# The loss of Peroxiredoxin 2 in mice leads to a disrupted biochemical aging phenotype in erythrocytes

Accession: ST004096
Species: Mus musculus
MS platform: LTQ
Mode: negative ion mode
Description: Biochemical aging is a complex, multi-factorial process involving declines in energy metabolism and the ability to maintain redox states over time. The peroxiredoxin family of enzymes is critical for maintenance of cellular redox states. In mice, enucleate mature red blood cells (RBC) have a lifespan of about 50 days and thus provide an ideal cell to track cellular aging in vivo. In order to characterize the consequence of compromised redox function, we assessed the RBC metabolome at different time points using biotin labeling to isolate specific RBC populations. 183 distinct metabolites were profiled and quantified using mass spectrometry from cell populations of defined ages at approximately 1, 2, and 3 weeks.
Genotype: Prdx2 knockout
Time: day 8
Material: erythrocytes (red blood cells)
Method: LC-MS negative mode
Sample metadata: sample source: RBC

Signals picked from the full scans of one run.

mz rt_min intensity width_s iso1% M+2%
376.3 4.21 9.5e2 10 - -
395.6 4.22 1.3e3 4 - -
433.3 4.22 1.3e3 3 - -
362.4 4.22 1.2e3 5 - -
476.2 4.22 1.2e3 13 - -
357.7 4.22 1.2e3 4 - -
499.6 4.22 1.1e3 4 - -
655.2 4.22 1.0e3 4 - -
524.0 4.22 1.5e3 4 - -
338.5 4.22 1.4e3 3 - -
367.3 4.22 1.2e3 4 - -
464.1 4.22 1.0e3 4 - -
435.3 4.22 9.8e2 3 - -
329.5 4.23 1.9e3 8 - -
484.5 4.23 1.9e3 7 - -
237.1 4.23 1.7e3 4 - -
442.7 4.23 1.4e3 7 - -
248.3 4.23 1.1e3 2 - -
386.6 4.23 9.1e2 10 - -
268.4 4.24 1.4e3 20 - -
372.8 4.25 2.4e3 3 - -
404.9 4.25 1.2e3 2 - -
469.3 4.25 1.1e3 3 - -
482.5 4.25 1.0e3 18 - -
416.8 4.26 1.9e3 3 - -
370.6 4.26 1.5e3 11 - -
456.2 4.26 1.2e3 10 - -
384.5 4.26 1.1e3 4 - -
656.2 4.26 9.8e2 4 - -
443.0 4.26 9.7e2 4 - -
478.8 4.26 9.7e2 5 - -
454.6 4.26 9.7e2 10 - -
413.6 4.26 9.6e2 3 - -
272.9 4.26 2.1e3 4 - -
373.5 4.26 1.7e3 16 - -
515.3 4.26 1.3e3 5 - -
594.8 4.26 1.1e3 2 - -
469.7 4.26 1.1e3 6 - -
374.9 4.26 1.0e3 3 - -
394.9 4.26 9.5e2 7 - -
